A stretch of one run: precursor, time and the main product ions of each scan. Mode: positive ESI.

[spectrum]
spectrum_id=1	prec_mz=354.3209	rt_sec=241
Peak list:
77.0024[5%]
95.0103[7%]
97.0972[5%]
107.0474[5%]
117.0672[10%]
131.0868[14%]
145.1046[6%]
147.0746[6%]
261.2295[5%]
284.1723[4%]
313.2928[25%]
331.3020[100%]
332.3092[12%]
333.3085[5%]
349.3163[19%]
350.2075[4%]
350.3291[6%]
354.3180[53%]

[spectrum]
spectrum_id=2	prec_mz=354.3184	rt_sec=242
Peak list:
75.0205[8%]
77.0044[11%]
95.0116[30%]
107.0515[9%]
113.0277[5%]
131.0846[18%]
235.1686[5%]
291.2253[5%]
313.2932[18%]
314.2886[12%]
323.7913[5%]
331.3023[100%]
332.3080[28%]
333.3022[6%]
340.2661[5%]
349.3159[23%]
350.3184[9%]
354.3200[34%]

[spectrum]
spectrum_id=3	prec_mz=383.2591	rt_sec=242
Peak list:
109.0427[8%]
156.9783[7%]
167.1539[11%]
257.0526[9%]
287.0797[7%]
289.1617[9%]
294.2208[9%]
301.9483[10%]
324.2528[6%]
331.2004[10%]
352.9018[7%]
358.0092[10%]
358.9958[10%]
361.0310[7%]
368.3011[7%]
381.2420[25%]
381.3230[14%]
383.2621[100%]

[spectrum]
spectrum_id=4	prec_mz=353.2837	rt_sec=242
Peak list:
91.0529[5%]
99.0568[11%]
113.0223[7%]
123.0363[5%]
131.0858[8%]
147.0827[6%]
153.0908[5%]
209.0769[5%]
223.1003[6%]
271.2428[5%]
313.2908[35%]
331.3030[100%]
332.3027[11%]
333.2028[5%]
349.3156[16%]
350.3312[6%]
351.2175[8%]
351.3022[16%]

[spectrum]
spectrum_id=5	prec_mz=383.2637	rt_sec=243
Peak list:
109.0970[10%]
155.0514[7%]
178.1110[9%]
226.9735[7%]
243.9968[7%]
267.0827[10%]
272.1719[9%]
295.1536[9%]
301.1819[9%]
305.1279[8%]
320.0093[8%]
323.1016[12%]
331.1784[7%]
331.2050[7%]
351.0297[13%]
381.2547[34%]
381.3506[8%]
383.2623[100%]

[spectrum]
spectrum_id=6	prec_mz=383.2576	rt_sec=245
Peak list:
109.0983[8%]
150.1253[7%]
197.0827[6%]
215.1511[7%]
223.0541[7%]
224.0193[8%]
235.1053[6%]
252.0295[6%]
289.1666[5%]
299.0057[15%]
312.8411[8%]
323.0140[7%]
331.2254[10%]
340.0227[6%]
350.0364[6%]
367.2835[5%]
381.2448[35%]
383.2579[100%]

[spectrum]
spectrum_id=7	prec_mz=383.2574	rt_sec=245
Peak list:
91.0509[4%]
107.0770[5%]
159.0093[3%]
163.0900[5%]
181.0597[5%]
214.1416[3%]
218.1209[4%]
263.1385[3%]
272.1499[3%]
297.1101[3%]
315.0564[5%]
320.6630[3%]
343.2543[4%]
345.8850[3%]
348.7497[4%]
377.2182[3%]
381.2386[10%]
383.2598[100%]

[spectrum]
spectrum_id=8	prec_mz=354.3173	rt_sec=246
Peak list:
87.0260[13%]
95.0148[13%]
107.0483[11%]
117.0662[15%]
131.0838[12%]
147.0830[25%]
149.0968[14%]
211.0969[12%]
245.2200[10%]
246.0769[13%]
309.2633[11%]
313.2957[21%]
314.2894[13%]
331.3010[100%]
332.3099[16%]
333.3063[13%]
349.3138[35%]
354.3166[58%]

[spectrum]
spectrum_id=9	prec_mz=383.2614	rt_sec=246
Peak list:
117.9911[8%]
139.0687[5%]
142.0213[8%]
147.0417[5%]
204.1019[6%]
324.3335[5%]
330.9817[6%]
331.1880[5%]
339.2078[5%]
343.1671[7%]
351.2980[5%]
354.7034[6%]
358.9996[7%]
363.7807[5%]
364.3512[8%]
365.2273[8%]
381.2469[31%]
383.2615[100%]

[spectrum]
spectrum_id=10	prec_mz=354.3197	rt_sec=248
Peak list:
76.9989[7%]
80.9892[5%]
129.0699[6%]
131.0867[9%]
145.1025[6%]
163.1117[6%]
223.0927[7%]
295.2600[6%]
313.2937[32%]
314.2749[5%]
314.3006[5%]
331.3053[100%]
332.3039[37%]
333.3082[5%]
349.3145[14%]
350.3149[7%]
352.3021[5%]
354.3193[58%]

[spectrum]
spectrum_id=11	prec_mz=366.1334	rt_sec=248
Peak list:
121.0165[6%]
151.0440[6%]
155.0591[6%]
156.1083[7%]
178.9954[6%]
214.9835[14%]
233.1018[6%]
243.0990[10%]
251.0556[7%]
251.0951[6%]
255.1596[6%]
289.0434[8%]
301.2088[6%]
303.2765[7%]
331.2682[6%]
349.3163[6%]
361.7907[6%]
366.1380[100%]

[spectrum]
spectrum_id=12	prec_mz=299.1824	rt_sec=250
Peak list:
91.0604[4%]
102.9677[3%]
137.1073[3%]
147.1134[3%]
151.1433[3%]
207.1348[3%]
221.2256[3%]
225.0366[3%]
229.0003[4%]
239.2064[4%]
247.1240[3%]
253.1682[3%]
257.2535[4%]
266.9926[4%]
268.1000[3%]
283.2737[4%]
287.0158[5%]
299.1846[100%]

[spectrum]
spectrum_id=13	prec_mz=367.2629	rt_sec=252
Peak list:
109.0219[5%]
114.9205[7%]
125.0180[5%]
141.0163[4%]
153.0432[4%]
198.0440[6%]
203.0205[4%]
205.0408[6%]
212.1387[7%]
214.9838[4%]
229.0859[6%]
250.1465[6%]
269.0973[4%]
271.1613[4%]
303.0760[5%]
309.2008[4%]
346.7874[6%]
365.1359[100%]

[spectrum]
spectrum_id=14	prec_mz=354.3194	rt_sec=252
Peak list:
75.0195[11%]
83.0781[6%]
93.0306[7%]
95.0171[7%]
99.0570[6%]
127.0909[11%]
131.0790[18%]
147.0804[11%]
161.0743[7%]
235.1706[6%]
261.2581[6%]
303.2734[8%]
313.2932[24%]
331.1117[6%]
331.2469[6%]
331.3027[100%]
332.3067[11%]
354.3164[47%]

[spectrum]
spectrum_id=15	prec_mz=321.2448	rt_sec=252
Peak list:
165.0816[6%]
186.9918[7%]
214.2487[8%]
237.1359[7%]
263.1902[5%]
271.2813[5%]
284.0398[5%]
289.1734[5%]
303.2428[5%]
305.2168[4%]
306.0508[4%]
319.2172[19%]
319.3091[5%]
321.2404[100%]

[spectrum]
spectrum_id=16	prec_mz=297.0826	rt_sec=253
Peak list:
85.0577[7%]
135.0772[7%]
208.9897[7%]
225.0402[11%]
233.2270[8%]
243.2101[14%]
265.0185[10%]
266.9951[15%]
276.1564[7%]
278.2142[8%]
281.0510[37%]
281.1571[12%]
282.0568[10%]
283.0299[100%]
284.0273[45%]
285.0090[7%]
285.0367[7%]
285.0733[7%]

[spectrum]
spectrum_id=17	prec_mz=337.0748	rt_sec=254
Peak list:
123.0445[38%]
170.1051[44%]
191.0225[30%]
223.1258[37%]
243.0028[28%]
277.2168[37%]
287.0054[29%]
335.0892[33%]
335.2128[100%]
335.3086[51%]

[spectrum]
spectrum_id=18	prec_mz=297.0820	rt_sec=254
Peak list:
91.0518[13%]
158.0628[11%]
209.0150[14%]
223.0293[11%]
225.0425[23%]
226.0452[11%]
227.0188[12%]
227.0426[11%]
248.9883[20%]
265.0245[10%]
266.9952[27%]
268.0036[14%]
281.0505[41%]
282.0512[18%]
283.0298[100%]
284.0332[35%]
285.0032[17%]
297.0815[30%]

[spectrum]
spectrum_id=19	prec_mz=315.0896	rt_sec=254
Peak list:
149.0568[62%]
150.0618[7%]
207.0267[3%]
223.0624[100%]
224.0647[25%]
225.0425[56%]
226.0444[10%]
227.0369[4%]
268.0141[2%]
268.0957[5%]
281.0512[6%]
283.0363[3%]
285.1146[2%]
297.0815[6%]
298.0768[5%]
299.0624[21%]
300.0609[17%]
301.0713[4%]

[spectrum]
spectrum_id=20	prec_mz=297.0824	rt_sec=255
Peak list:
95.0427[22%]
109.0603[19%]
169.1548[19%]
179.1074[19%]
183.1343[18%]
225.0394[27%]
227.0254[20%]
251.0522[20%]
264.2691[18%]
266.9993[25%]
280.2187[22%]
281.2525[20%]
283.0297[100%]
284.0331[23%]
285.0359[42%]
295.1459[55%]
295.2328[19%]
297.0787[30%]

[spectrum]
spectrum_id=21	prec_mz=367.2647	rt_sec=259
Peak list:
85.0965[3%]
124.0009[4%]
157.0859[4%]
178.9996[3%]
179.0495[3%]
213.1246[5%]
223.0490[3%]
225.0751[3%]
232.9877[6%]
267.0611[4%]
285.0595[3%]
287.1624[3%]
309.2079[3%]
339.1657[6%]
349.2736[3%]
365.1367[100%]
365.2605[4%]
367.2684[16%]

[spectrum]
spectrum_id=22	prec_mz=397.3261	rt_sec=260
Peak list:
159.0168[6%]
209.0802[6%]
240.1530[8%]
282.1081[7%]
290.1465[8%]
291.2406[7%]
294.9810[8%]
297.1837[8%]
310.3665[8%]
326.9908[6%]
331.0073[7%]
337.1168[7%]
350.2672[8%]
358.0837[5%]
377.2085[6%]
379.3106[62%]
380.3116[12%]
397.3231[100%]

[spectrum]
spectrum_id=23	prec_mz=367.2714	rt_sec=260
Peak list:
149.0529[4%]
185.1263[4%]
197.0386[4%]
210.1570[4%]
212.1085[5%]
214.9829[5%]
251.2156[4%]
302.0767[4%]
303.0781[5%]
331.0591[4%]
336.7712[5%]
347.2203[4%]
365.0893[10%]
365.1351[100%]
365.1768[8%]
365.2236[4%]
365.2689[3%]
367.2697[32%]

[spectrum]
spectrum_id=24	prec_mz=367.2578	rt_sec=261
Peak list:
95.0176[6%]
197.0961[4%]
200.1138[4%]
221.1428[4%]
313.2879[4%]
315.0216[4%]
321.1273[4%]
337.2271[4%]
337.2874[4%]
345.2770[4%]
348.0428[4%]
355.2238[4%]
359.2536[6%]
359.2735[5%]
361.1429[4%]
365.0889[5%]
365.1359[100%]
367.2623[30%]

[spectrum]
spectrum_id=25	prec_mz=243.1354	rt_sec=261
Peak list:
145.9935[1%]
176.9956[1%]
191.1773[1%]
197.1033[1%]
221.1481[1%]
223.0924[1%]
227.0576[1%]
228.0897[1%]
228.1184[1%]
233.1123[1%]
243.1357[100%]

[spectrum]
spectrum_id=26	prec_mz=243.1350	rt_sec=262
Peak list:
83.0160[1%]
109.1011[1%]
123.9964[1%]
155.0494[1%]
229.1813[1%]
243.1351[100%]

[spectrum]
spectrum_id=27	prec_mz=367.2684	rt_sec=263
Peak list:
75.0228[4%]
176.9848[4%]
212.1482[4%]
213.0762[5%]
222.1128[4%]
223.0574[5%]
232.0958[3%]
241.0040[4%]
243.1064[4%]
280.2288[4%]
302.1736[3%]
307.2133[4%]
309.2094[3%]
310.2226[4%]
327.2617[3%]
350.2002[3%]
354.7330[4%]
365.1386[100%]

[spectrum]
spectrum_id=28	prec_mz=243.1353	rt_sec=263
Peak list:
77.0051[2%]
85.0608[2%]
132.9418[2%]
150.1322[2%]
150.9635[3%]
158.0070[2%]
186.9883[3%]
188.0374[3%]
211.8112[3%]
222.0088[2%]
227.1089[2%]
228.1360[3%]
239.1114[6%]
243.1359[100%]

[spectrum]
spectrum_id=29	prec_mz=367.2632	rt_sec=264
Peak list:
99.9831[3%]
100.0322[3%]
108.0518[3%]
111.0059[4%]
195.0061[3%]
211.0951[3%]
213.0062[2%]
214.9850[5%]
217.1180[3%]
235.1052[3%]
244.1185[2%]
277.1807[3%]
325.0916[3%]
335.0319[2%]
338.7397[4%]
365.1392[100%]
365.1984[4%]
367.2664[34%]

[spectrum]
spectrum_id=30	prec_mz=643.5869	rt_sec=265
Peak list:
83.0820[12%]
153.0006[18%]
154.9680[10%]
171.0134[27%]
233.1495[10%]
315.8059[15%]
320.1897[11%]
323.2504[19%]
365.1367[13%]
389.2913[13%]
391.3084[65%]
392.3057[16%]
407.2996[27%]
417.2126[10%]
438.6521[12%]
611.5948[10%]
641.5623[17%]
643.5856[100%]

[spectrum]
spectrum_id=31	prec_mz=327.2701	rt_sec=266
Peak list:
76.9997[15%]
95.0102[28%]
114.9959[8%]
147.0790[13%]
159.0842[7%]
169.1940[7%]
172.1326[11%]
174.1332[7%]
194.0837[8%]
223.1276[7%]
239.1048[7%]
248.2226[6%]
265.0984[6%]
267.1966[6%]
307.1582[6%]
308.2188[9%]
315.7146[8%]
327.2706[100%]

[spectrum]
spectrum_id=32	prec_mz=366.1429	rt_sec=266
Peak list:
106.0325[7%]
127.1059[8%]
171.0227[7%]
209.1028[8%]
212.1103[8%]
219.0351[8%]
233.1503[9%]
233.8683[7%]
248.9953[7%]
276.9609[7%]
285.8148[7%]
288.1375[6%]
324.3219[6%]
327.7478[8%]
344.6908[6%]
345.2671[7%]
349.1716[7%]
366.1390[100%]

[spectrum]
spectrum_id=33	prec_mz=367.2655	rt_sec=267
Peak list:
99.9796[4%]
123.0417[5%]
138.9862[4%]
151.0768[3%]
213.0052[7%]
221.1612[4%]
243.0959[9%]
244.9684[4%]
249.1968[4%]
336.2629[5%]
337.7646[4%]
346.2828[4%]
347.7326[4%]
359.2829[8%]
365.0704[4%]
365.1382[100%]
365.1976[8%]
367.2629[31%]

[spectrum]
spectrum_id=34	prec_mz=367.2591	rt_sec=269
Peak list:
145.0405[3%]
154.9868[6%]
161.0900[5%]
172.9751[4%]
214.9624[6%]
223.1192[4%]
225.1101[7%]
229.0069[3%]
243.1051[6%]
253.9889[4%]
303.1122[5%]
322.0363[4%]
341.2324[3%]
364.2636[4%]
365.1340[100%]
365.2322[14%]
365.2636[3%]
365.3179[8%]

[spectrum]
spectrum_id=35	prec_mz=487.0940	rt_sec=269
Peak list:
95.0158[9%]
196.9902[10%]
231.0925[6%]
233.0747[7%]
242.1652[6%]
262.9018[7%]
313.2671[9%]
326.1675[6%]
339.1243[6%]
363.0418[8%]
407.1139[6%]
417.2010[6%]
475.8272[10%]
484.2703[6%]
484.3143[9%]
485.1115[51%]
485.2523[6%]
487.1002[100%]

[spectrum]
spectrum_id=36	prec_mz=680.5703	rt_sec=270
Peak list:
224.1357[10%]
251.1658[9%]
337.1079[56%]
338.1027[21%]
351.2246[11%]
353.2829[35%]
353.3090[16%]
359.2804[44%]
365.1363[100%]
366.1354[38%]
367.1459[10%]
368.2881[21%]
368.7927[12%]
371.2331[15%]
387.0878[8%]
515.4211[15%]
516.9226[20%]
643.6088[9%]

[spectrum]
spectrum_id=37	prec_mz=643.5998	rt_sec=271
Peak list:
137.0052[13%]
171.0119[22%]
172.0115[10%]
173.0267[7%]
297.2118[6%]
311.9707[7%]
313.7131[8%]
334.2031[6%]
334.7343[6%]
337.0978[8%]
339.2454[7%]
368.2818[7%]
391.3063[35%]
392.3196[10%]
407.3001[34%]
601.8920[6%]
641.4802[7%]
643.5922[100%]

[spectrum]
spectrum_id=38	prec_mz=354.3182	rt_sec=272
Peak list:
75.0213[6%]
76.9990[8%]
95.0123[13%]
99.0575[4%]
117.0677[12%]
121.0652[7%]
131.0845[12%]
135.0779[4%]
147.0811[8%]
149.0945[4%]
295.2867[9%]
313.2906[42%]
314.2935[11%]
331.3046[100%]
332.3069[19%]
349.3142[17%]
350.3134[7%]
354.3189[79%]

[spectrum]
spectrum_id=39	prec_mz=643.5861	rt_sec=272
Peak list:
121.0106[12%]
153.0036[6%]
155.0117[5%]
171.0101[16%]
294.0408[5%]
309.1532[5%]
314.2596[5%]
320.9793[5%]
325.2148[5%]
337.1029[19%]
391.3076[20%]
392.3141[11%]
407.2983[23%]
448.7926[6%]
479.3855[5%]
600.1277[5%]
632.1818[7%]
643.5954[100%]

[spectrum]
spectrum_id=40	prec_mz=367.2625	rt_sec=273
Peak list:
95.0814[3%]
197.0407[3%]
242.8586[3%]
275.2098[4%]
293.1391[3%]
306.2463[3%]
319.1796[3%]
319.3675[3%]
323.2206[3%]
327.2471[3%]
329.2499[3%]
336.2677[4%]
337.2581[3%]
348.2640[4%]
355.2150[3%]
365.1356[100%]
365.2475[4%]
367.2643[42%]

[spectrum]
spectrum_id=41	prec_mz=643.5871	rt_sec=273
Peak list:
137.0072[15%]
153.0015[10%]
165.0855[5%]
171.0131[24%]
205.0625[6%]
332.1833[5%]
337.1092[5%]
354.1940[7%]
365.1370[8%]
372.1774[5%]
391.3029[47%]
392.3029[11%]
393.3263[7%]
394.3224[7%]
407.2968[13%]
537.2019[5%]
641.5756[6%]
643.5853[100%]

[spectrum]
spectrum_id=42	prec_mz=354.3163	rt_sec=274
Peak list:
76.9999[7%]
93.0312[3%]
95.0133[4%]
107.0496[3%]
117.0687[7%]
121.0661[4%]
125.1292[4%]
131.0839[10%]
147.0821[7%]
295.2833[6%]
313.2907[31%]
314.2908[7%]
331.3031[100%]
332.3053[33%]
333.2962[4%]
349.3112[9%]
350.3127[6%]
354.3181[58%]

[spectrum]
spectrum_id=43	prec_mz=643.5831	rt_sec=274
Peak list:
123.1087[8%]
137.0076[9%]
153.0004[50%]
155.0169[15%]
171.0114[50%]
211.1402[9%]
321.2359[8%]
331.2143[12%]
337.1092[8%]
385.1243[9%]
391.3047[48%]
392.3110[25%]
407.2923[12%]
408.3114[14%]
492.8598[9%]
515.4280[10%]
641.5686[10%]
643.5897[100%]

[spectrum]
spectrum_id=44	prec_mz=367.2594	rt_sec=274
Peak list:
127.1079[3%]
129.0474[2%]
146.0321[2%]
193.1206[2%]
219.1748[4%]
239.0917[2%]
245.7713[3%]
246.2082[2%]
263.2404[3%]
284.0236[2%]
285.0092[3%]
349.2571[3%]
350.2854[3%]
359.2493[4%]
365.0862[6%]
365.1359[100%]
365.2495[7%]
365.7561[3%]

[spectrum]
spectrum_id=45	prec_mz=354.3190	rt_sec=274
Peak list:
75.0225[3%]
77.0003[5%]
79.0130[3%]
95.0102[7%]
113.0176[2%]
117.0696[6%]
131.0850[11%]
147.0819[4%]
149.0959[3%]
251.2745[3%]
295.2781[2%]
313.2917[37%]
314.2896[6%]
331.3033[100%]
332.3035[18%]
333.3002[7%]
349.3109[13%]
354.3181[62%]

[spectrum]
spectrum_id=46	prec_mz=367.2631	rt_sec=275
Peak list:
125.0918[2%]
147.0768[2%]
180.0435[3%]
188.0394[3%]
212.1051[3%]
234.9952[4%]
239.0000[3%]
247.1064[3%]
251.0369[3%]
313.1711[3%]
328.1933[4%]
331.2321[3%]
332.3005[3%]
333.2194[3%]
337.7778[3%]
338.2180[3%]
365.1341[100%]
367.2640[45%]

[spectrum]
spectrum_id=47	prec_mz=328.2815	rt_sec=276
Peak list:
76.9995[80%]
78.0005[39%]
81.0637[37%]
83.0813[38%]
85.0629[53%]
95.0066[41%]
122.0067[36%]
136.0104[39%]
152.9978[37%]
163.1184[42%]
171.0104[100%]
183.2099[38%]
223.1133[53%]
281.2410[46%]
300.1795[46%]
307.2109[71%]
311.1787[43%]
311.2871[75%]

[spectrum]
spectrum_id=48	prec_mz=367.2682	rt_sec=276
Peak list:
137.1275[3%]
180.9591[3%]
215.0019[2%]
226.1057[2%]
234.9773[3%]
243.1009[4%]
244.1037[2%]
249.2543[3%]
283.0729[3%]
287.3281[2%]
299.1609[3%]
321.1647[3%]
329.1489[3%]
348.2515[4%]
349.3068[3%]
350.2777[3%]
365.1366[100%]
365.2484[4%]

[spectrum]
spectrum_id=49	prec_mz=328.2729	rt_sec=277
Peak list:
77.0009[52%]
81.0644[12%]
95.0090[60%]
97.0901[11%]
105.0297[14%]
113.0205[22%]
120.0268[15%]
127.0559[15%]
162.0768[12%]
221.2360[12%]
223.1177[24%]
239.1159[29%]
247.2078[15%]
280.1007[12%]
307.2162[61%]
308.2120[13%]
309.2588[13%]
328.2760[100%]

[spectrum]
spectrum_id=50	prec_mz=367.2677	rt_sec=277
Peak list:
136.1095[6%]
142.0571[7%]
181.1165[5%]
183.0731[4%]
197.9736[5%]
204.0340[4%]
242.1485[5%]
250.1441[5%]
271.1719[5%]
299.1421[4%]
302.0375[4%]
315.1620[4%]
328.2733[4%]
335.2529[6%]
346.6936[4%]
347.2437[4%]
365.1369[100%]
367.2668[79%]

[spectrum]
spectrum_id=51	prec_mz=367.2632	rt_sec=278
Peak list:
95.0082[3%]
105.0305[4%]
201.1626[3%]
283.0309[3%]
323.2200[2%]
342.1800[3%]
347.7383[2%]
348.6526[2%]
365.0739[2%]
365.1357[100%]
367.2627[74%]

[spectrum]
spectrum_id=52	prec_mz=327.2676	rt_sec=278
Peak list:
76.9987[11%]
95.0099[18%]
95.0803[7%]
114.0195[5%]
117.0371[5%]
149.0294[5%]
180.0687[5%]
198.0172[5%]
223.1170[6%]
239.1098[10%]
267.2361[5%]
271.2147[5%]
307.2060[5%]
310.2207[5%]
325.1357[5%]
325.1993[6%]
325.2563[7%]
327.2715[100%]

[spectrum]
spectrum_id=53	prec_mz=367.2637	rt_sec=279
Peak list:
99.0484[3%]
101.0570[3%]
209.1274[3%]
212.9983[3%]
257.1443[3%]
307.6681[3%]
308.2151[3%]
313.0508[3%]
327.2651[5%]
328.2743[3%]
339.2740[3%]
345.3347[3%]
354.7234[5%]
358.2133[3%]
365.1366[94%]
365.2716[5%]
365.3073[5%]
367.2643[100%]

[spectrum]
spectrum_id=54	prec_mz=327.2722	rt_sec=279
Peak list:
77.0010[11%]
95.0135[16%]
97.0967[6%]
133.1012[7%]
136.9928[6%]
196.0728[9%]
205.1046[7%]
213.1045[6%]
223.1168[11%]
272.1382[10%]
275.1564[7%]
285.2769[10%]
303.2956[8%]
307.0916[7%]
307.2110[23%]
309.2501[8%]
325.2580[8%]
327.2700[100%]

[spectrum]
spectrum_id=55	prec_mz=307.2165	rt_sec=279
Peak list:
121.0026[6%]
122.0100[8%]
137.0070[28%]
153.0012[11%]
171.0150[19%]
205.1179[5%]
221.1010[9%]
223.1187[29%]
224.1188[15%]
239.1125[60%]
246.1347[10%]
251.1625[8%]
267.2672[7%]
268.3075[6%]
305.2198[12%]
305.2420[19%]
305.2909[12%]
307.2138[100%]

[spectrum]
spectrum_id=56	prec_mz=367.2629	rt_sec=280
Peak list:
85.0817[3%]
137.0540[3%]
163.0780[3%]
188.1196[3%]
190.1115[3%]
221.1490[3%]
227.0794[4%]
233.0518[5%]
281.1043[7%]
287.9630[4%]
291.1863[4%]
334.2754[4%]
334.8374[5%]
357.2455[4%]
358.2225[4%]
365.1381[100%]
365.2705[3%]
367.2654[89%]

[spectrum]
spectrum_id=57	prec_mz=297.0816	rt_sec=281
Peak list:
81.0629[21%]
85.0941[20%]
95.0820[33%]
107.0443[19%]
113.0541[18%]
117.0685[21%]
153.0863[29%]
165.1075[25%]
174.9878[21%]
225.0367[88%]
230.9134[21%]
261.2274[19%]
267.0015[52%]
267.9915[21%]
268.9907[18%]
281.0477[26%]
283.0300[100%]
284.0317[38%]

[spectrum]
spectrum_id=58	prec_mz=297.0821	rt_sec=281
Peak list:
86.0906[14%]
152.0507[14%]
179.9144[12%]
193.1143[12%]
197.1866[17%]
210.0085[13%]
210.9910[11%]
225.0430[14%]
249.1796[13%]
265.0229[14%]
267.0017[87%]
268.0093[16%]
279.2299[12%]
281.0509[76%]
281.1494[16%]
283.0298[100%]
284.0344[17%]
285.0273[17%]

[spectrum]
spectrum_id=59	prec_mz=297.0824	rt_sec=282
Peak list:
95.0778[46%]
127.1114[27%]
153.0876[49%]
155.1449[30%]
223.1999[35%]
225.0285[40%]
225.0429[41%]
227.0232[38%]
233.2272[52%]
257.2270[31%]
265.0155[43%]
267.0301[30%]
279.2351[50%]
281.0508[71%]
283.0266[100%]
284.0245[56%]
285.0173[28%]
295.2156[45%]

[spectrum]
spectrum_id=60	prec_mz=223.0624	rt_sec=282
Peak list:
127.9707[14%]
148.9554[14%]
153.9553[18%]
166.1242[13%]
177.9620[18%]
183.9198[16%]
191.0034[16%]
207.0323[15%]
209.0117[49%]
212.1413[22%]
221.1510[18%]
223.0602[100%]

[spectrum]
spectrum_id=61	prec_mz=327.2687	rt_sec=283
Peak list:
76.9997[10%]
78.9985[3%]
95.0107[20%]
109.0260[3%]
113.0222[6%]
113.0881[3%]
123.0374[4%]
173.0965[3%]
175.1172[3%]
222.2245[3%]
223.1219[7%]
249.2732[5%]
266.2583[3%]
281.2280[4%]
307.2135[12%]
325.0531[3%]
325.2743[4%]
327.2708[100%]

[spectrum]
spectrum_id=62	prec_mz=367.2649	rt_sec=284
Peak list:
76.9973[2%]
95.0809[2%]
136.0418[3%]
173.1204[2%]
194.9933[2%]
213.0262[2%]
228.9966[2%]
231.0035[2%]
243.1062[3%]
285.0192[3%]
335.7714[2%]
348.6582[2%]
355.2195[4%]
356.7292[2%]
359.2868[3%]
365.1362[82%]
365.2315[2%]
367.2628[100%]

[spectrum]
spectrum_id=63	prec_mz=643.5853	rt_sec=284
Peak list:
121.0140[9%]
137.0059[10%]
152.9952[5%]
154.0019[7%]
171.0117[15%]
172.0090[6%]
337.1012[5%]
365.1329[9%]
391.3104[22%]
392.3049[12%]
393.3061[5%]
407.2710[6%]
407.3079[24%]
408.3039[5%]
601.4813[6%]
640.5585[5%]
641.5645[6%]
643.5889[100%]

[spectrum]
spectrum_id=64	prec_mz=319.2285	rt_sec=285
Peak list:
76.9189[5%]
95.0676[4%]
111.0414[4%]
151.0928[4%]
161.1326[3%]
167.0581[2%]
186.0322[3%]
190.1281[3%]
247.2378[3%]
248.8778[3%]
263.9026[3%]
289.1537[3%]
302.2326[4%]
311.0692[3%]
317.1387[6%]
317.2100[3%]
319.2271[100%]

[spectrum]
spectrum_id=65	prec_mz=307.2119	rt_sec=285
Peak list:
95.0824[6%]
121.0141[8%]
137.0075[15%]
138.0028[7%]
149.0300[6%]
153.0007[16%]
155.0150[22%]
171.0110[46%]
172.0105[13%]
221.0992[8%]
222.1067[5%]
223.1142[21%]
239.1097[19%]
240.1089[7%]
263.1683[6%]
305.1653[13%]
305.2461[26%]
307.2141[100%]

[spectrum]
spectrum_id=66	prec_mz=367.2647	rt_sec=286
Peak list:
116.9917[1%]
197.0124[2%]
221.1456[1%]
233.0281[1%]
235.0925[2%]
245.1759[1%]
279.1606[1%]
307.1685[2%]
330.3014[2%]
335.2932[2%]
345.2296[2%]
345.2768[1%]
355.2261[3%]
359.2893[1%]
359.7661[2%]
365.1379[64%]
365.2506[3%]
367.2648[100%]

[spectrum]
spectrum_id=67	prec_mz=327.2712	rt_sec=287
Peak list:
76.9995[10%]
95.0105[50%]
109.0977[5%]
113.0208[12%]
153.0050[6%]
163.1044[6%]
171.0067[5%]
172.0894[10%]
217.1989[5%]
223.1144[13%]
229.2037[5%]
234.1861[5%]
239.1093[7%]
307.1989[7%]
309.2571[8%]
325.2290[7%]
325.2581[6%]
327.2725[100%]

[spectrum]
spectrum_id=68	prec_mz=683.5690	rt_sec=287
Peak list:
337.1084[16%]
337.2287[13%]
353.2859[100%]
354.2906[31%]
355.2901[12%]
359.2827[26%]
359.7832[25%]
360.2789[12%]
365.1361[12%]
366.1377[10%]
367.2661[29%]
368.2824[32%]
368.7859[15%]
515.4213[34%]
515.9202[27%]
516.4303[29%]
643.5889[18%]
644.5816[11%]

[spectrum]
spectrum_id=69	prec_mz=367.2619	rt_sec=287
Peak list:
95.0117[1%]
147.0586[2%]
190.1116[2%]
235.1030[2%]
245.1468[2%]
249.1411[2%]
329.1947[2%]
344.7644[2%]
349.2009[2%]
359.2779[4%]
365.1360[69%]
367.2635[100%]

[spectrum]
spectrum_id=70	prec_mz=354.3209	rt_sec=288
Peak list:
75.0210[11%]
76.9980[5%]
79.0154[5%]
93.0334[6%]
95.0115[15%]
99.0572[4%]
117.0689[10%]
121.0650[5%]
131.0870[10%]
147.0808[13%]
295.2829[12%]
313.2946[31%]
314.2981[7%]
331.3032[100%]
332.3091[32%]
349.3137[16%]
350.3193[5%]
354.3203[60%]

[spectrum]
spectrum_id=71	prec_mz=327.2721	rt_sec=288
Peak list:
76.9994[11%]
83.0767[4%]
95.0111[11%]
97.0956[4%]
149.1287[5%]
155.1081[4%]
169.1144[4%]
171.0121[7%]
184.1168[7%]
197.1565[4%]
210.0983[4%]
285.2798[5%]
307.1932[6%]
310.3143[5%]
325.1710[4%]
325.2022[4%]
325.2823[4%]
327.2746[100%]

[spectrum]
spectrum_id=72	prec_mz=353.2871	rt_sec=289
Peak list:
76.9994[6%]
81.0646[2%]
95.0105[5%]
107.0478[3%]
117.0695[8%]
131.0847[12%]
135.0813[4%]
145.1010[3%]
147.0798[9%]
167.0316[2%]
295.2809[3%]
313.2919[31%]
314.2928[7%]
331.3035[100%]
332.3069[24%]
333.3009[3%]
349.3137[12%]
350.3187[3%]

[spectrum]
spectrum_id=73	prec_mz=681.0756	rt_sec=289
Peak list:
242.1481[12%]
337.1040[38%]
337.2343[17%]
338.1141[23%]
350.2786[16%]
353.2854[100%]
354.2893[22%]
359.2811[51%]
360.2753[9%]
365.1365[78%]
367.2638[40%]
368.2835[31%]
369.2790[35%]
515.4259[25%]
515.9253[43%]
516.4349[22%]
516.9168[10%]
679.4474[10%]

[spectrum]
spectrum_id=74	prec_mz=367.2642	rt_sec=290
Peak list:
85.0959[1%]
208.0844[1%]
228.9893[1%]
232.9901[1%]
281.1053[1%]
329.1914[1%]
336.2707[1%]
339.3481[1%]
348.2713[1%]
356.2299[1%]
365.1361[57%]
365.2022[1%]
365.2490[2%]
367.2651[100%]

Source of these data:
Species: Homo sapiens
Mass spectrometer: maXis
Run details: run type: standard
Title: DrugMetabolism
Accession: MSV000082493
